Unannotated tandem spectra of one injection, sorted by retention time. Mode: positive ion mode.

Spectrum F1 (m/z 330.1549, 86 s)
[
312.1197: 100
270.0267: 70
313.1291: 65
186.1310: 57
289.0309: 53
254.1429: 48
257.8466: 40
244.8740: 37
287.1571: 37
145.1347: 33
271.9754: 32
311.2593: 31
272.9854: 28
274.2626: 27
256.2703: 24
303.0942: 23
313.9255: 21
212.9748: 21
253.0282: 20
210.9563: 19
271.1078: 19
295.1082: 18
180.0545: 18
249.2594: 16
283.2535: 15
252.0586: 13
255.1362: 13
130.0724: 12
183.0785: 12
189.0680: 12
243.8681: 12
321.9856: 12
212.0368: 12
98.9093: 11
288.1901: 10
164.8608: 9
]

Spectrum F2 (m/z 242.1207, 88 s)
[
224.0956: 100
225.1388: 99
182.2008: 82
154.0714: 53
197.9668: 46
214.2649: 30
156.9682: 26
199.9744: 23
166.1021: 21
170.2025: 17
205.9518: 15
80.9948: 10
183.0628: 9
215.2346: 9
137.1631: 8
167.9007: 7
]

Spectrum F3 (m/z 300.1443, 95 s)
[
283.2499: 100
272.2903: 59
282.1150: 58
240.2733: 47
242.1969: 30
214.9810: 29
182.0952: 27
241.0265: 26
258.8420: 26
281.2971: 25
192.1900: 19
140.0186: 17
284.0897: 17
243.2759: 16
170.2138: 14
226.1944: 14
210.1723: 13
265.1711: 12
229.2047: 11
120.9827: 11
258.1756: 10
71.9027: 8
168.1156: 6
199.1882: 5
81.1006: 5
256.7878: 5
226.9694: 4
]

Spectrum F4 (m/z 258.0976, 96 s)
[
240.2175: 100
241.1602: 65
217.0213: 36
198.2273: 30
186.0648: 15
258.0951: 15
197.0557: 14
215.2569: 12
234.8692: 12
171.1696: 9
187.1653: 7
199.0009: 6
228.2267: 6
214.2639: 5
126.0770: 5
216.0654: 5
230.1395: 4
83.0608: 4
241.8982: 3
]

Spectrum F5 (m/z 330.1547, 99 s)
[
312.1771: 100
313.1148: 94
186.1065: 71
270.8828: 70
244.8583: 65
258.2406: 52
272.1607: 41
211.0023: 41
254.1364: 35
311.3891: 35
216.9729: 34
288.7224: 21
269.3056: 21
284.2219: 20
213.1942: 19
289.8157: 17
253.1839: 17
300.1766: 16
295.3693: 15
242.1199: 15
252.2187: 15
145.9288: 13
250.2071: 12
270.1890: 12
134.1111: 12
201.1558: 11
165.1163: 10
287.0031: 10
136.9462: 10
121.1606: 10
129.0276: 9
255.0306: 8
292.0957: 8
302.9306: 7
260.2721: 7
286.0326: 7
]

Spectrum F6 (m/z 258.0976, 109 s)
[
240.1607: 100
241.0316: 93
198.2034: 76
215.0455: 32
186.1868: 30
217.0259: 28
239.1888: 27
164.8544: 21
200.0294: 19
177.8966: 15
156.0801: 15
222.1916: 14
111.0397: 14
204.1030: 13
222.9541: 13
183.9555: 12
228.0405: 11
212.0894: 11
201.1992: 10
135.0341: 10
196.9584: 9
80.9831: 9
231.0653: 7
230.0399: 6
]

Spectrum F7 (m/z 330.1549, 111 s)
[
312.1810: 100
186.0660: 91
313.0817: 82
244.9761: 80
211.0303: 59
270.1973: 57
145.1764: 36
136.9157: 31
272.0458: 23
258.0192: 18
228.0106: 18
288.9961: 18
169.1919: 17
187.0268: 16
200.8514: 16
258.8736: 16
268.1949: 14
327.9227: 14
257.0059: 14
218.9972: 13
267.0617: 13
112.9916: 10
149.1675: 10
297.9194: 10
253.8427: 9
294.3448: 8
216.2109: 8
121.1097: 8
271.1252: 8
202.2003: 7
273.0685: 6
287.9847: 6
165.0654: 6
262.2400: 6
280.7585: 6
175.0229: 6
]

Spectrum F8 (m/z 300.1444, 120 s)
[
282.1135: 100
283.1616: 88
264.1120: 30
254.3053: 27
239.9182: 17
242.0417: 16
239.0819: 14
291.2378: 13
258.0635: 13
255.9655: 12
106.0602: 9
268.1477: 9
258.8682: 8
255.1778: 7
124.0227: 7
225.2622: 6
220.2642: 6
227.9477: 6
186.1265: 6
237.7776: 6
277.1887: 6
199.1006: 4
212.0162: 4
128.1370: 4
275.1062: 3
]

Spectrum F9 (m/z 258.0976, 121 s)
[
240.1244: 100
217.0889: 64
241.0966: 56
186.0678: 38
198.1644: 38
181.8248: 35
238.9698: 26
225.1742: 20
196.8799: 18
213.9278: 18
171.1287: 16
152.0096: 14
179.1722: 14
173.0092: 13
230.0065: 12
98.9997: 12
212.2548: 10
153.9782: 9
228.0889: 8
126.9965: 6
184.1335: 4
]

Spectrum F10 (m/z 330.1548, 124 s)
[
287.0115: 100
269.0114: 16
330.1589: 12
312.0809: 6
225.1133: 5
186.0363: 4
313.2435: 3
]

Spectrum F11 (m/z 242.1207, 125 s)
[
224.1017: 100
200.0287: 25
183.1862: 15
114.0600: 11
170.0677: 10
196.1670: 10
224.8843: 10
186.1718: 9
182.1454: 9
100.1001: 7
198.2003: 6
165.1975: 6
95.9501: 5
88.1215: 3
]

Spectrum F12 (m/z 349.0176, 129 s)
[
349.0174: 100
305.0278: 98
261.0379: 56
215.0326: 52
259.0222: 22
233.0430: 20
199.0488: 10
187.0011: 6
171.0426: 6
233.0067: 5
189.9645: 5
246.0143: 5
201.0167: 4
243.0406: 4
245.0067: 4
]

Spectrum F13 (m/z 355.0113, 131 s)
[
308.9573: 100
337.1149: 84
311.0680: 79
310.0646: 69
294.9481: 52
293.0823: 34
247.2091: 13
297.1491: 11
336.1627: 9
323.1503: 8
266.1280: 7
239.0671: 7
103.1303: 6
267.0853: 6
265.1620: 5
325.1528: 5
338.1224: 4
199.0965: 3
251.0207: 3
]

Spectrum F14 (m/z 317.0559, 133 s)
[
271.0157: 100
299.0205: 75
289.0083: 46
317.0512: 15
298.1545: 6
122.0333: 4
285.1156: 3
]

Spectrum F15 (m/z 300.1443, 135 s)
[
283.2118: 100
282.1873: 49
256.0566: 47
271.1212: 20
272.1783: 18
254.1880: 13
255.1622: 10
285.0121: 9
268.1527: 8
281.1126: 8
228.0121: 7
273.1658: 5
240.0609: 5
253.0081: 5
210.1573: 4
265.1906: 4
199.0564: 4
227.0861: 4
168.0725: 3
200.2058: 3
274.0262: 3
289.0324: 3
]

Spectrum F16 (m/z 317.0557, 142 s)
[
299.1250: 100
271.0626: 42
298.1227: 34
201.0793: 30
289.1454: 24
301.1168: 18
257.1241: 12
288.1491: 12
256.2094: 11
122.0661: 7
300.0938: 7
281.1276: 7
214.1451: 6
272.1065: 6
284.2207: 5
255.2152: 4
247.1515: 4
258.2404: 4
285.1530: 4
199.1131: 4
190.1609: 3
]

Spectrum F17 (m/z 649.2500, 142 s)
[
299.1388: 100
301.1179: 38
283.1073: 11
255.1126: 10
326.1259: 10
231.1128: 9
285.1230: 8
359.1232: 8
513.2119: 7
319.1287: 7
649.2520: 6
284.1152: 6
531.2226: 6
325.1179: 5
303.1342: 5
341.1127: 5
429.1651: 5
302.1258: 5
327.1336: 4
413.1704: 4
331.1285: 4
287.1394: 3
428.1548: 3
289.1182: 3
191.1177: 3
]

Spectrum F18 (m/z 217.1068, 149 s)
[
173.0245: 100
155.0912: 96
199.0826: 96
111.0502: 12
129.0844: 7
176.0139: 4
157.1812: 3
189.0874: 3
]

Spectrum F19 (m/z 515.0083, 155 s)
[
186.9953: 100
268.9984: 53
104.9920: 33
]

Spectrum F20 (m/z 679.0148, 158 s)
[
268.9984: 100
186.9955: 47
104.9920: 11
]

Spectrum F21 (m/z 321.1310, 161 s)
[
277.1231: 100
239.0291: 45
303.1882: 39
233.1038: 25
261.1133: 24
275.1142: 18
289.0049: 16
302.2092: 15
195.1381: 12
187.0660: 11
304.1033: 8
207.7719: 6
220.9911: 6
265.0966: 6
251.2071: 5
247.1037: 5
257.1089: 4
177.1462: 4
284.1345: 4
260.0482: 4
263.1067: 3
287.3518: 3
285.1530: 3
]

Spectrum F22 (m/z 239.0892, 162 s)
[
133.0515: 100
221.1523: 37
177.1263: 25
207.1355: 15
151.0547: 11
181.1081: 10
195.2243: 8
222.1793: 8
179.2002: 4
210.1080: 4
157.0213: 4
165.1958: 4
166.1794: 4
193.0900: 4
]

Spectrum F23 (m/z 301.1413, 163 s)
[
283.1928: 100
255.2262: 81
284.1092: 59
241.1621: 55
269.2547: 48
257.1652: 41
245.1428: 27
203.1589: 26
282.2666: 11
219.0742: 9
189.1692: 7
217.1820: 6
201.1300: 6
273.1394: 6
242.1888: 6
155.1656: 5
263.8551: 5
239.0995: 4
169.0060: 4
171.0364: 4
243.1669: 4
263.1867: 3
209.1550: 3
227.0983: 3
191.1932: 3
213.0514: 3
]

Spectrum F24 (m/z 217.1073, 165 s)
[
173.0440: 100
155.0455: 98
199.0626: 97
111.0522: 11
129.0331: 8
]

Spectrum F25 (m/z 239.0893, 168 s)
[
221.1159: 100
133.0983: 41
193.0177: 18
207.0627: 15
89.0748: 14
211.1339: 10
220.2519: 9
177.1870: 9
175.1881: 7
181.0539: 7
222.0334: 6
150.9969: 5
194.9859: 3
]

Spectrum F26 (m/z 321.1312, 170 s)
[
303.3157: 100
277.0733: 60
261.0027: 55
289.1518: 38
275.2381: 28
238.9933: 27
187.0601: 26
262.9002: 23
195.2418: 23
279.1489: 19
129.0257: 17
185.1369: 16
233.0284: 16
304.1482: 15
272.2577: 14
133.1288: 14
293.2287: 12
177.1379: 11
284.8786: 10
265.2209: 10
257.2959: 9
122.1407: 9
237.2080: 9
153.1146: 8
180.9597: 8
209.1547: 8
261.8357: 7
263.8786: 7
151.1204: 7
253.2507: 6
215.2206: 6
306.2473: 6
223.0637: 5
291.1516: 5
276.1720: 5
183.0796: 5
]

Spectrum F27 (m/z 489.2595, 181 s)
[
471.0310: 100
480.9806: 53
472.1242: 52
431.2647: 41
456.5056: 31
457.4392: 27
430.5109: 25
328.3178: 25
445.1901: 23
327.2985: 22
415.3316: 21
453.2812: 16
428.4189: 15
391.1681: 14
459.1299: 14
375.4141: 14
409.2612: 13
444.4361: 13
429.2325: 13
467.7844: 12
386.9025: 12
369.0397: 12
433.2299: 12
371.0745: 11
403.9631: 11
325.1820: 11
401.1582: 10
416.2000: 10
140.0217: 10
399.1481: 10
469.3319: 9
329.3085: 9
454.4385: 9
400.2095: 9
357.2011: 8
173.2162: 8
]

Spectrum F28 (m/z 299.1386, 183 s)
[
281.2151: 100
271.2317: 85
228.2014: 50
253.1900: 46
210.1773: 41
282.2753: 40
239.0583: 29
266.9156: 19
264.2517: 18
263.3174: 16
255.2736: 15
211.2154: 13
270.2931: 13
284.0182: 13
125.0936: 13
237.1283: 12
243.1751: 12
241.1817: 11
269.1221: 11
233.2170: 10
223.0073: 10
175.1248: 10
203.0211: 10
225.0753: 9
192.9752: 9
121.1311: 9
195.2239: 9
199.1281: 9
191.1261: 8
100.1133: 8
152.1816: 7
229.1363: 7
80.9334: 7
218.2030: 7
173.0550: 7
137.0797: 7
]

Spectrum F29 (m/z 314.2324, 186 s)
[
255.1187: 100
85.0758: 21
153.0955: 10
296.2011: 5
297.0969: 4
135.0917: 3
]

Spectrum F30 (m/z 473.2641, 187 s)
[
455.2665: 100
413.1024: 88
454.3325: 72
415.3257: 46
414.6504: 40
437.5021: 38
456.1980: 31
436.7524: 24
353.1089: 24
441.3587: 24
411.9351: 21
391.1349: 20
417.3544: 19
383.3237: 15
375.1090: 14
429.0181: 13
397.0826: 13
319.1932: 13
447.4156: 13
416.3349: 12
446.7877: 12
445.2478: 11
306.8587: 10
432.2223: 10
119.0974: 10
315.0860: 10
259.0632: 9
357.2038: 9
404.3065: 9
394.7849: 8
446.0094: 7
423.4786: 7
294.3088: 7
286.2514: 7
406.2523: 6
327.1646: 6
]

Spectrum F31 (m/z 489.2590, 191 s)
[
415.1780: 100
471.3442: 88
429.0744: 85
480.9907: 47
472.3347: 40
416.1208: 38
470.4464: 34
430.8913: 32
457.3175: 31
405.0355: 25
452.6867: 24
327.3378: 23
445.0271: 22
431.9446: 19
354.2101: 19
443.8452: 13
391.1283: 13
317.1342: 12
297.0218: 11
395.2899: 11
399.3022: 10
433.5025: 10
404.2209: 10
398.3736: 10
446.7618: 9
426.1925: 9
477.4510: 9
445.9449: 9
328.2880: 9
315.2241: 9
447.8668: 9
369.1913: 8
407.2021: 8
373.4619: 8
413.8676: 8
343.2351: 8
]

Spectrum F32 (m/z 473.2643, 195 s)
[
415.1845: 100
455.1801: 76
454.0456: 41
413.1237: 21
399.3596: 17
432.2502: 16
437.3975: 13
391.3318: 13
371.3035: 11
327.3210: 10
306.7783: 10
255.2914: 10
456.2925: 9
353.1236: 9
416.1735: 7
451.4027: 6
393.0390: 6
309.2751: 6
450.1838: 6
245.1847: 5
283.1659: 5
347.3247: 5
424.4734: 5
287.1881: 5
123.0173: 5
217.2421: 5
395.7373: 5
337.2947: 5
295.1265: 4
342.9994: 4
413.9600: 4
387.9255: 4
388.8758: 3
266.2359: 3
310.0040: 3
249.1895: 3
]

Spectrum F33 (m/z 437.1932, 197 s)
[
352.1385: 100
419.2489: 68
381.2842: 36
401.3584: 33
377.0114: 24
418.3835: 24
379.1355: 23
355.0997: 13
339.2479: 12
383.3239: 10
392.3592: 9
393.1233: 9
317.3528: 8
420.2702: 7
378.4262: 7
325.0104: 6
263.1132: 6
264.2815: 6
285.2747: 6
321.2485: 5
113.0470: 5
223.0501: 5
359.1448: 5
425.2722: 5
286.9470: 5
391.2890: 4
410.8205: 4
369.1902: 4
279.1176: 4
306.9679: 4
371.4456: 4
239.0986: 4
201.1343: 4
221.1802: 4
233.1664: 3
319.2570: 3
]

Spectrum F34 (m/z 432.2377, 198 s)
[
415.1943: 100
320.9704: 10
414.3077: 10
323.0331: 7
391.1506: 6
346.9822: 4
413.5096: 4
]

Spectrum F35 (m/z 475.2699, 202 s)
[
415.1418: 100
416.1470: 45
457.2881: 14
351.3528: 12
439.0233: 12
456.3968: 11
397.1793: 11
119.1015: 11
417.1978: 8
431.1345: 8
295.1142: 7
325.1861: 7
307.3076: 6
429.2905: 6
430.3990: 5
389.9635: 5
458.2969: 4
437.7731: 4
465.8237: 4
186.1628: 3
393.1436: 3
467.3951: 3
443.3124: 3
]

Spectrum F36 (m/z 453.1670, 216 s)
[
453.1647: 100
435.0958: 41
395.1327: 9
396.1881: 8
392.9443: 6
277.1901: 5
417.2990: 4
243.2207: 4
436.2317: 4
339.2493: 3
244.2043: 3
227.2395: 3
319.0560: 3
355.2467: 2
421.3116: 2
358.7313: 2
411.3593: 2
397.2409: 2
406.4315: 2
259.0016: 2
370.9282: 2
351.0710: 2
409.3928: 1
368.2265: 1
416.3550: 1
366.2063: 1
]

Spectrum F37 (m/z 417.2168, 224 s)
[
119.0569: 100
120.0466: 70
296.0768: 18
295.0439: 10
126.9833: 7
278.0866: 5
133.0106: 4
91.0285: 4
277.1163: 4
127.9898: 3
248.0628: 3
]

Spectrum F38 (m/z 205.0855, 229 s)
[
205.0879: 100
177.0730: 7
164.9201: 6
178.9602: 6
163.9662: 6
122.0472: 4
163.1413: 4
]

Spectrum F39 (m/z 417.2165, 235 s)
[
119.0789: 100
120.0449: 62
296.1143: 18
295.1085: 11
127.0224: 8
278.0782: 6
133.0251: 6
91.0522: 4
277.0952: 3
]

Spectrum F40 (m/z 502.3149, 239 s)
[
415.2010: 100
485.4290: 11
119.0920: 7
484.4178: 6
295.1839: 4
416.1168: 3
467.3957: 3
]

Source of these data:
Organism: Homo sapiens
Preparation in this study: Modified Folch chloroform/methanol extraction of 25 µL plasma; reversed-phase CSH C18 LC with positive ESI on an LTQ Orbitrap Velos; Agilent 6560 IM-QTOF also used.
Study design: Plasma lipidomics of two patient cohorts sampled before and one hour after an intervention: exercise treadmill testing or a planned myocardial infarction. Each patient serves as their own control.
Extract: modified Folch chloroform/methanol
Material: plasma
Method: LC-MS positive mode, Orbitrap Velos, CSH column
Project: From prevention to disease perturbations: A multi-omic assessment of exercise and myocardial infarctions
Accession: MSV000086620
